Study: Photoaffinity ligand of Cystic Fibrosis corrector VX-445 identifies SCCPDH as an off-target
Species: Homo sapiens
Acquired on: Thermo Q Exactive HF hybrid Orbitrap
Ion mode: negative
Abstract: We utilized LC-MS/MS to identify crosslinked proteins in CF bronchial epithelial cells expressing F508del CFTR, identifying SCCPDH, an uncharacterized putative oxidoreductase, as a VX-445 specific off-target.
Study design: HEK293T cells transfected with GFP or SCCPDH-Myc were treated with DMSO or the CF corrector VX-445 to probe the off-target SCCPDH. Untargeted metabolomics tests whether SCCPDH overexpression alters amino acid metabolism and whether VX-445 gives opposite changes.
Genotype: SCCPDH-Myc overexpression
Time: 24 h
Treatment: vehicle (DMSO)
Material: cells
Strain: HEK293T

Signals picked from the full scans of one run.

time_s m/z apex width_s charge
465 116.928 2.8e5 2 -
465 146.045 3.1e6 2 -
466 89.024 4.3e5 20 -
466 145.061 4.1e6 2 1
466 488.162 3.1e5 3 1
466 128.035 1.4e6 2 -
466 127.051 3.6e5 4 -
466 102.056 1.6e6 1 -
467 145.061 4.1e6 2 1
467 138.984 2.8e5 3 -
467 133.013 6.6e5 6 -
468 102.056 2.8e6 1 1
468 138.984 3.3e5 6 -
468 89.024 4.2e5 1 -
469 128.035 3.3e6 3 1
469 146.045 2.3e7 3 1
469 128.035 3.4e6 3 1
469 315.081 7.3e5 6 1
469 102.056 2.9e6 3 1
470 89.024 4.5e5 2 -
471 104.035 3.2e5 3 1
471 146.045 1.4e7 2 -
472 245.043 3.4e6 4 1
472 89.024 4.3e5 5 -
472 104.035 3.2e5 3 1
472 128.035 1.8e6 2 -
472 147.049 5.0e5 2 -
476 131.045 3.0e5 2 -
477 131.045 3.4e5 3 1
478 302.101 7.9e5 5 1
482 112.985 3.1e5 17 -
490 171.006 1.5e6 2 -
490 214.048 6.6e5 1 -
492 214.048 1.0e6 5 1
493 133.013 3.0e5 1 -
493 478.090 8.6e5 7 1
495 225.061 8.7e5 1 -
495 133.013 4.0e5 3 -
495 89.024 3.9e5 1 -
496 613.161 9.0e5 5 1
497 306.077 1.8e7 7 1
498 146.045 3.3e5 2 -
498 328.058 3.9e5 5 1
498 171.006 2.6e6 5 1
498 116.928 4.7e5 3 -
498 191.019 2.8e5 9 -
499 203.067 7.3e5 4 -
499 161.045 3.0e5 3 -
499 225.061 1.1e7 5 1
499 133.013 7.7e5 6 -
499 89.024 4.1e5 5 -
499 78.959 2.7e5 3 -
499 179.055 3.7e6 5 1
499 653.141 6.3e5 4 1
499 215.032 3.1e5 3 -
500 320.062 4.5e5 7 1
500 393.072 8.5e5 3 1
500 116.928 5.1e5 2 -
500 146.045 3.8e5 3 1
500 346.056 7.3e6 4 1
500 215.032 3.3e5 1 1
501 526.119 3.5e5 4 -
501 112.985 2.9e5 8 -
502 89.024 4.1e5 16 -
505 132.029 6.2e5 3 1
506 323.029 1.5e6 7 -
506 132.029 6.7e5 2 1
507 132.030 6.8e5 1 -
510 96.969 4.6e5 1 -
510 133.013 3.2e5 7 -
512 96.970 1.7e6 1 -
512 78.959 8.3e5 1 -
512 176.935 4.3e5 1 -
513 96.969 3.9e6 2 -
513 96.969 5.2e6 1 -
513 78.959 2.3e6 1 -
514 78.959 2.6e6 1 1
514 96.969 7.6e6 1 1
515 96.969 8.3e6 3 1
515 78.959 3.1e6 2 -
515 176.935 1.8e6 5 -
515 390.900 5.0e5 7 -
516 78.959 3.2e6 2 -
516 194.946 3.0e6 6 -
516 292.924 1.5e6 7 -
516 196.894 3.5e5 5 -
517 78.959 3.0e6 4 -
517 89.024 3.7e5 11 -
518 96.969 8.0e6 2 -
518 412.882 3.0e5 11 -
519 96.969 5.6e6 4 -
519 196.894 2.9e5 2 -
519 78.959 1.8e6 2 -
520 347.040 4.6e5 6 1
522 96.970 2.6e6 1 -
524 313.044 3.7e5 6 1
528 89.024 3.4e5 6 -
528 96.970 1.2e6 3 -
532 96.970 9.7e5 3 -
534 96.970 8.8e5 2 -
535 78.959 3.3e5 2 -
536 78.959 3.2e5 4 -
537 96.970 9.0e5 4 -
537 89.024 3.3e5 5 -
539 300.049 3.9e5 7 1
542 78.959 3.4e5 4 -
542 89.024 3.5e5 24 -
543 307.115 5.0e5 5 1
545 154.061 8.7e5 2 -
546 173.104 4.0e5 1 -
546 78.959 3.9e5 4 -
547 154.062 1.1e6 4 -
547 96.970 1.0e6 8 -
547 133.013 3.3e5 15 -
548 173.104 6.7e5 5 1
549 96.970 1.0e6 4 -
551 78.959 3.9e5 2 -
554 96.970 9.8e5 1 -
556 362.051 6.4e5 7 1
558 96.970 1.1e6 2 -
558 191.019 2.7e5 3 -
559 145.098 6.4e5 2 -
559 96.970 1.1e6 2 -
560 133.014 4.3e5 2 -
560 154.061 3.2e5 4 -
560 96.969 1.2e6 8 -
560 96.969 1.2e6 2 -
560 259.022 5.1e5 25 -
561 78.959 4.4e5 7 -
561 145.097 7.8e5 3 1
561 195.051 2.9e5 9 1
561 191.019 2.6e5 2 -
562 272.054 1.3e6 2 -
563 133.013 3.8e5 5 -
563 191.019 2.8e5 2 -
565 89.024 3.2e5 13 -
565 78.959 4.0e5 8 -
566 273.038 9.4e5 5 1
567 96.970 9.4e5 2 -
569 96.970 9.9e5 2 -
574 78.959 3.5e5 3 -
576 96.970 9.5e5 2 -
576 78.959 3.7e5 4 -
580 78.959 3.4e5 2 -
580 96.970 9.6e5 2 -
581 96.970 9.5e5 2 -
583 78.959 3.3e5 2 -
587 78.959 3.5e5 4 -
588 78.959 3.4e5 2 -
588 96.970 9.6e5 7 -
592 259.022 4.2e5 11 1
592 96.969 9.1e5 8 -
597 191.019 3.0e5 12 -
598 540.054 3.0e5 6 1
598 377.114 3.7e5 7 1
598 662.103 2.1e6 6 1
599 191.019 3.3e5 2 1
600 221.060 1.6e6 2 -
600 191.019 3.4e5 1 1
600 89.024 3.5e5 26 -
601 191.019 3.5e5 1 -
601 221.060 2.7e6 1 -
601 319.037 3.5e5 6 1
603 191.019 3.7e5 3 -
604 259.022 4.5e5 7 1
604 333.059 1.9e6 5 1
605 96.970 8.4e5 2 -
606 78.959 3.2e5 3 -
608 96.970 8.0e5 2 -
610 96.970 7.9e5 2 -
612 96.970 7.9e5 4 -
614 96.969 8.0e5 2 -
614 89.024 2.8e5 2 -
615 96.970 7.9e5 3 -
617 613.141 2.7e5 4 1
618 158.978 7.8e5 1 -
619 159.979 2.9e5 1 -
620 130.983 4.5e5 2 -
620 158.978 4.4e6 2 -
620 160.975 6.2e5 2 -
621 96.960 6.3e5 1 -
621 160.975 1.0e6 1 -
621 89.024 2.7e5 2 -
622 130.983 7.7e5 2 -
622 158.978 7.9e6 2 -
622 96.960 2.5e6 2 -
623 96.960 6.3e6 2 -
623 274.957 4.6e5 7 1
623 160.975 1.3e6 5 -
623 114.988 7.4e5 3 -
623 158.978 9.3e6 3 -
623 273.960 3.8e5 7 1
623 130.983 9.0e5 2 1
624 114.988 8.2e5 1 1
624 272.959 1.6e6 7 -
624 159.979 1.3e6 4 1
624 164.934 7.6e5 3 1
624 674.050 4.3e5 5 1
624 89.024 3.0e5 4 -
624 606.075 4.0e6 6 1
